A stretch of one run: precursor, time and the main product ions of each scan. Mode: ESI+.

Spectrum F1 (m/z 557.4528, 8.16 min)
214.915 231
220.092 414
235.133 285
301.160 301
411.702 247
420.883 236
424.246 263
435.448 236
444.312 220
487.799 220
496.368 231
510.303 258
525.365 999
526.351 285
528.383 263
554.271 269
555.278 258
555.331 269

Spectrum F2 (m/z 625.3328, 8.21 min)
451.210 353
465.225 298
466.231 880
468.231 262
477.259 254
491.204 455
493.249 475
494.251 339
503.236 386
504.243 458
509.218 331
521.250 337
522.256 436
537.251 494
538.252 999
539.255 500
565.241 698
623.385 450

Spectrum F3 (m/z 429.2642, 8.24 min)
118.998 696
133.092 767
140.913 803
193.081 714
223.168 714
226.953 999
255.999 946
265.161 696
281.164 678
294.057 999
351.253 963
371.260 696
397.238 892
408.880 785
415.312 714
427.246 696
427.289 874

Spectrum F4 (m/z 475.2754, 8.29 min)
144.094 64
156.028 58
191.993 61
246.263 85
274.104 70
285.243 60
335.220 57
339.135 999
340.138 349
341.142 95
341.719 73
357.136 103
383.172 70
410.136 54
428.210 86
430.152 55
444.207 92
473.212 58

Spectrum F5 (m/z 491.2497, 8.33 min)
226.956 54
300.911 57
355.108 999
356.110 145
357.107 161
384.154 46
390.279 51
391.290 48
434.244 47
434.895 47
444.183 103
444.235 50
445.186 67
446.187 48
460.299 47
489.133 45
489.310 63
489.426 45

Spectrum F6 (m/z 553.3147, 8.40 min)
142.936 293
146.099 323
189.090 278
235.132 518
242.028 285
243.098 368
257.211 331
270.162 368
336.940 345
339.139 323
345.236 300
350.898 353
449.780 398
511.788 285
549.629 383
551.282 308
551.355 999
551.637 323

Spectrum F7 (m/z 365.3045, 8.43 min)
149.090 269
191.137 169
222.159 462
227.074 172
243.079 193
249.029 176
251.161 451
263.075 172
263.160 999
264.160 479
268.085 172
291.192 255
295.102 179
312.111 358
312.268 169
317.101 169
347.255 338
348.272 190

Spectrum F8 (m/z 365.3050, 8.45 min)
149.094 128
190.139 76
193.115 119
222.158 259
223.162 76
235.090 80
251.159 200
262.160 76
263.161 999
264.168 262
299.092 80
313.119 76
324.111 123
333.242 95
342.133 83
347.251 300
348.253 134
363.169 101

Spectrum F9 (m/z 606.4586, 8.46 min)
459.217 62
476.225 74
477.231 80
485.227 81
486.205 61
503.242 70
515.244 148
516.251 62
521.251 63
531.239 337
532.237 239
549.244 111
550.255 254
559.232 387
560.235 96
577.237 115
591.257 999
592.262 204

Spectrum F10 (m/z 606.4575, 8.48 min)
158.966 155
365.287 192
483.785 148
486.203 261
515.235 140
531.233 490
531.286 206
532.239 235
549.250 137
550.250 469
559.232 564
560.238 195
570.891 132
577.241 261
578.244 150
591.257 999
592.261 398
604.907 132

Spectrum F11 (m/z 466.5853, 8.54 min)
149.093 624
223.058 694
235.133 610
243.293 652
262.932 597
284.176 652
285.089 569
302.675 694
318.872 652
353.867 583
414.915 624
423.295 569
447.353 680
451.485 999
452.489 610
463.275 624
463.756 722
464.137 583

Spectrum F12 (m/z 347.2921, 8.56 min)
108.087 835
117.018 672
185.112 672
235.072 753
235.167 803
238.041 639
261.135 623
267.209 770
285.166 672
306.230 590
330.247 573
334.747 770
337.257 590
345.075 623
345.128 639
345.231 999

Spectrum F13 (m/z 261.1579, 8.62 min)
126.947 856
146.060 696
171.003 999
171.991 910
186.879 625
194.195 731
220.936 963
229.953 714
251.118 660
259.113 696
259.277 518

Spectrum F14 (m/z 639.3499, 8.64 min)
321.235 229
451.210 561
452.213 236
465.221 271
466.233 454
493.261 435
494.261 286
503.242 663
506.225 240
523.235 233
527.279 309
537.244 313
538.260 999
539.261 271
565.244 438
566.245 553
622.258 244
637.303 317

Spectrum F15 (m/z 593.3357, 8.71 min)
147.974 401
184.085 387
251.138 345
263.114 324
353.213 331
367.119 331
445.200 457
457.810 352
459.212 331
460.227 408
461.218 338
474.242 345
489.225 373
505.215 443
533.257 999
534.252 429
548.291 415
591.394 654

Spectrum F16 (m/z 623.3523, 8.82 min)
463.211 303
476.220 336
504.258 287
515.241 318
516.253 248
521.249 282
531.241 890
532.245 505
533.247 303
548.237 282
549.245 564
550.255 538
551.260 999
559.233 878
560.237 318
605.276 456
606.274 303
621.518 324

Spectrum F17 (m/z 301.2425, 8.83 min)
109.103 359
122.099 172
138.009 210
222.073 183
222.097 160
225.165 210
228.053 229
231.135 225
240.243 347
245.216 229
257.247 454
258.248 999
259.258 221
260.927 160
275.263 152
276.256 160
281.179 160
299.099 221

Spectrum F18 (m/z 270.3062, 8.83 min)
109.012 870
151.055 693
158.960 805
162.932 999
171.973 661
172.080 612
226.978 564
227.203 628
233.224 773
255.942 709

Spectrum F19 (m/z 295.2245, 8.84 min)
100.077 47
121.099 83
123.053 58
145.126 51
149.024 62
160.135 75
187.160 53
221.225 103
239.234 230
257.247 999
258.249 74
275.254 130
277.174 53
278.276 47
279.143 49
289.282 47
293.215 50
293.247 79

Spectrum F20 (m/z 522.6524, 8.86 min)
150.039 556
161.136 884
182.020 556
194.093 742
196.130 842
214.074 585
233.115 556
245.038 828
270.310 999
334.163 656
338.173 756
377.279 671
397.247 784
450.243 642
479.341 571
486.373 585
487.115 556
519.306 571

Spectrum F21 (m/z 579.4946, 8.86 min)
192.176 105
215.182 91
239.238 87
242.097 109
301.089 93
301.210 999
301.261 115
302.209 231
303.212 107
324.229 89
330.118 93
331.219 89
365.212 101
373.377 89
394.195 93
488.469 93
517.360 99
577.282 95

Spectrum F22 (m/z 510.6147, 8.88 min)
123.134 54
137.133 58
151.145 52
155.179 80
160.883 61
165.165 50
222.233 57
223.086 54
239.236 999
240.242 167
257.247 763
258.251 150
275.260 93
276.262 54
313.216 56
493.554 50
508.535 70
508.580 124

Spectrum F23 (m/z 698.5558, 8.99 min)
133.977 354
158.963 299
226.950 999
239.235 387
281.082 306
282.990 306
302.212 319
311.310 326
330.129 313
371.214 360
430.914 387
492.121 313
511.325 306
522.447 700
523.451 959
524.449 340
634.794 333
698.548 489

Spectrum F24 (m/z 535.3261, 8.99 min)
158.965 250
194.938 303
237.143 287
353.243 255
372.224 250
433.196 505
434.246 308
435.252 733
436.257 430
447.216 643
460.219 282
461.279 287
492.247 292
505.262 441
506.230 414
507.272 999
533.248 361
533.462 266

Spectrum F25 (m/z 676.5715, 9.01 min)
60.943 59
226.957 62
238.253 84
239.254 94
244.227 177
245.227 79
256.264 197
257.268 97
274.272 64
464.445 155
466.453 86
482.456 617
483.460 167
500.468 999
501.469 369
502.470 143
503.601 60
658.486 159

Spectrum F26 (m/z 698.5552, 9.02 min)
262.317 94
265.953 107
288.920 203
329.013 96
337.100 96
356.870 141
394.867 123
430.904 94
453.261 103
507.431 100
521.537 100
522.448 999
523.454 205
524.454 151
565.149 100
576.446 103
631.414 96
691.877 98

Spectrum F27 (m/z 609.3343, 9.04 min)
327.228 427
328.224 235
389.286 134
435.228 146
436.211 140
449.234 143
460.219 185
463.215 211
477.229 299
478.232 273
521.212 295
522.217 169
535.236 183
550.255 999
551.260 640
552.257 160
606.451 161
607.293 235

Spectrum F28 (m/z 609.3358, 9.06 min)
327.226 78
435.217 164
436.219 63
449.229 64
451.248 62
463.211 165
477.227 158
478.235 176
479.230 83
521.211 84
522.217 99
533.249 93
535.241 122
537.242 98
550.256 999
551.260 617
552.263 169
607.284 161

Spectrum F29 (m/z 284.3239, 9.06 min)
91.947 548
95.086 633
121.098 500
135.116 695
149.128 524
163.145 536
164.151 548
165.165 524
220.055 621
227.798 633
241.150 536
246.148 645
247.238 999
247.944 585
263.156 609
265.250 987
274.135 536
282.288 512

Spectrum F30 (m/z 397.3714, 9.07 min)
90.976 633
92.926 535
101.065 549
170.993 591
193.026 563
256.289 549
278.260 718
313.165 605
318.230 605
321.214 957
327.135 521
327.230 492
328.226 999
357.723 760
366.734 760
382.320 521

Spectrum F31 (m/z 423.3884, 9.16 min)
125.080 999
133.104 721
157.034 819
186.146 753
252.974 967
288.931 622
317.176 802
345.125 573
354.314 688
421.242 458

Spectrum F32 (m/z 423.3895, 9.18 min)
203.089 656
211.061 626
216.917 686
219.928 552
226.952 626
257.223 582
260.107 790
288.922 999
323.237 522
324.322 537
329.847 761
340.199 761
355.213 641
359.205 701
420.206 761
420.271 626
420.822 582
421.228 924

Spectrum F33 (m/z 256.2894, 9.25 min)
90.978 629
121.061 645
143.975 661
147.043 596
149.138 725
159.031 693
166.991 742
169.972 709
178.991 742
181.156 661
188.163 870
196.216 677
197.932 645
204.922 999
214.120 596
224.136 855

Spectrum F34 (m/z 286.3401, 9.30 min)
117.089 560
184.172 586
207.110 520
217.121 732
220.935 546
230.884 679
268.296 653
284.292 999
284.334 400

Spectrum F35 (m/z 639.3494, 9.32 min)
226.952 440
279.316 305
422.249 321
448.258 471
451.214 342
461.248 331
465.231 399
466.226 331
492.210 466
503.239 663
507.271 730
535.272 704
552.273 974
553.269 502
553.284 451
561.240 502
579.248 999
621.268 440

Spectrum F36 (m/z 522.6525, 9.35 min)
132.986 763
184.886 727
226.945 654
252.879 654
268.311 963
270.322 727
309.195 727
362.914 782
365.386 727
386.856 763
438.120 708
451.209 672
455.306 708
465.520 672
474.130 999
483.156 690

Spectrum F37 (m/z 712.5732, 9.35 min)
71.883 128
133.945 115
145.100 112
158.966 263
164.013 123
226.950 151
349.282 105
364.250 123
398.247 112
442.936 138
444.806 102
492.912 105
519.467 112
536.463 999
536.745 107
537.465 332
620.492 115
666.510 120

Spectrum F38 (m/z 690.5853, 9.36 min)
226.217 119
226.252 77
226.952 58
244.226 119
245.227 77
246.864 57
252.265 232
270.278 292
271.282 70
448.448 63
478.465 162
479.454 59
496.472 351
497.475 186
514.483 999
515.487 268
516.488 165
672.512 130

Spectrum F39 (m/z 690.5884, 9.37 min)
111.116 46
158.961 45
244.225 132
252.268 140
253.269 71
256.263 38
270.277 277
271.279 85
478.459 39
496.472 473
497.475 249
514.326 44
514.482 999
515.486 288
516.492 111
672.511 79
673.509 46
674.515 45

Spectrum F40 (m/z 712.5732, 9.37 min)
165.102 56
226.954 68
295.089 67
362.914 52
442.871 53
461.946 56
462.237 67
518.449 50
536.464 999
537.467 446
538.355 59
538.467 69
575.352 53
578.470 154
610.300 82
615.508 54
709.448 120
709.986 82

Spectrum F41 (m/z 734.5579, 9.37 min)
147.118 282
160.984 288
198.114 282
202.994 602
218.128 326
310.235 333
314.204 333
337.174 288
428.290 294
465.194 282
474.277 307
629.545 320
702.902 294
716.474 455
729.666 294
730.483 999
731.469 583
731.963 570

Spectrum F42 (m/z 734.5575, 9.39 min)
159.118 588
262.930 560
263.118 448
292.219 831
314.209 560
318.119 429
369.208 663
440.146 429
508.551 457
508.592 541
513.405 438
578.475 569
675.453 690
716.464 690
722.860 466
730.973 999
731.460 700
732.475 476

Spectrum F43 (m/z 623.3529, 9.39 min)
165.165 342
208.944 335
373.753 335
420.882 463
450.250 556
463.214 912
507.237 349
513.233 382
523.229 349
536.245 469
545.256 999
546.255 691
550.259 805
551.264 631
573.253 577
574.241 516
605.274 449
606.281 362

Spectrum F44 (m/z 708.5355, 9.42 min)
46.911 101
333.755 94
352.167 104
364.865 106
369.063 101
371.161 97
405.223 113
497.472 99
527.755 104
536.461 999
538.461 144
569.220 106
585.262 108
642.797 97
663.882 111
669.931 137
705.987 108
706.046 99

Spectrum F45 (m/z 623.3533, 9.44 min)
226.952 76
422.238 135
444.234 84
459.214 161
472.233 105
503.238 110
504.250 108
517.257 81
535.265 123
545.254 999
546.257 324
564.266 107
573.247 636
574.249 280
591.263 86
605.274 327
606.276 212
607.287 87

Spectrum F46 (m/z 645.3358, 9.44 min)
172.035 524
215.149 640
216.901 388
226.949 699
277.208 504
375.220 398
418.112 398
431.926 388
442.860 504
489.801 417
508.138 407
538.228 407
569.267 436
574.335 621
586.251 999
613.241 834
614.890 504
627.279 475

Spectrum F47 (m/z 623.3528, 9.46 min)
421.234 165
476.214 223
486.206 178
499.219 194
517.209 136
517.266 119
529.259 113
535.264 212
537.276 122
545.254 999
546.254 348
564.272 233
573.246 538
574.249 128
591.273 116
592.267 113
605.276 596
606.275 149

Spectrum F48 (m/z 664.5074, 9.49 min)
158.960 487
169.189 476
314.195 500
320.860 880
337.117 725
362.925 535
375.205 523
385.838 535
430.909 999
442.315 547
475.348 559
516.784 500
565.223 713
649.494 511
661.450 654
661.957 559
662.473 773
662.968 618

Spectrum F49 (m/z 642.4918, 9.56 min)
166.084 266
173.074 288
177.111 227
188.098 261
212.037 261
226.949 505
316.223 288
356.268 250
362.931 283
371.168 322
430.924 305
520.505 311
595.751 244
610.359 233
631.914 311
639.404 999
639.949 283
640.415 977

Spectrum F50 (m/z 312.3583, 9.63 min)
97.097 569
113.078 569
143.026 541
158.958 555
231.906 555
232.871 611
235.121 749
253.223 611
254.260 513
262.916 597
269.707 639
270.106 763
270.273 513
274.876 555
279.239 639
302.194 652
310.140 541
310.317 999

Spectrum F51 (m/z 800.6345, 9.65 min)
180.089 201
197.050 206
205.096 229
226.951 344
324.250 220
325.132 215
362.924 196
398.298 282
425.189 196
442.298 206
450.252 210
566.890 215
624.513 999
625.518 320
707.652 215
716.782 263
770.817 206
788.890 215

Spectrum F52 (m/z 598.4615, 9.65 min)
158.960 571
175.957 604
199.123 505
226.950 856
254.136 516
258.073 571
315.911 604
362.940 516
430.901 450
453.811 483
483.776 494
577.520 483
587.916 538
595.380 999
595.914 450
596.379 867
596.420 538
596.926 439

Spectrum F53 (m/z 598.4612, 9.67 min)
133.082 426
203.060 444
226.049 444
252.976 426
288.926 472
294.948 453
341.341 444
394.881 416
402.347 583
430.925 426
466.838 583
472.276 435
517.521 453
581.069 472
589.514 453
595.381 934
595.968 472
596.392 999

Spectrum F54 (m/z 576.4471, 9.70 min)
129.057 999
158.962 768
177.107 676
186.118 861
212.167 768
220.947 676
255.178 861
265.167 799
278.916 723
280.301 768
335.173 768
362.295 768
469.387 753
475.087 707
565.916 676
573.332 692
574.401 938
574.463 676

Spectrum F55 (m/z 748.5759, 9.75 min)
158.965 421
221.003 515
226.958 359
235.094 312
306.234 351
320.873 421
442.876 328
494.220 351
522.613 359
572.462 445
573.467 468
644.557 320
663.844 343
690.807 336
709.378 999
711.385 476
712.396 336
730.478 375

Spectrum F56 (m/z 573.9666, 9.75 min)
111.116 728
177.110 999
226.951 912
235.081 567
256.145 567
276.155 542
288.852 567
369.180 493
439.256 542
497.779 530
525.278 518
531.261 518
542.337 641
563.332 592
565.398 666
566.409 542
570.340 629
572.304 728

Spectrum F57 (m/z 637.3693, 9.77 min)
226.951 343
430.906 336
459.233 150
486.231 188
500.211 141
503.236 217
545.249 168
549.276 255
550.291 175
559.271 999
560.273 573
565.260 141
577.262 152
578.283 144
587.264 334
588.269 148
619.292 518
620.294 349

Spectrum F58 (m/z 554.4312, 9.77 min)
144.078 409
199.095 319
217.077 311
257.032 319
298.280 319
382.269 369
457.295 352
506.583 336
521.809 475
525.306 328
537.385 360
543.872 369
550.908 319
551.362 532
551.900 909
552.363 999
552.400 417
552.915 369

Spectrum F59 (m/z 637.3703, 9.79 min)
226.949 163
362.924 120
459.220 122
473.231 104
486.200 94
504.248 110
531.238 96
532.240 96
545.258 98
549.280 178
550.291 128
559.270 999
560.270 411
578.285 97
587.267 190
588.268 97
619.289 395
620.295 265

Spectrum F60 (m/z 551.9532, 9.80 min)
152.946 734
179.038 457
197.974 505
227.194 494
231.189 999
250.252 578
272.194 445
276.198 505
282.317 505
338.103 481
358.269 445
367.315 518
417.229 638
482.295 494
505.780 590
509.216 542
543.881 602
548.339 494

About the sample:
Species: Cyanobacteria
Instrument: maXis
Preparation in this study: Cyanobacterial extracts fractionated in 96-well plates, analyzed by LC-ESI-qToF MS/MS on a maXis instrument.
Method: LC-ESI-qToF MS/MS, maXis
Title: Cyanobacteria
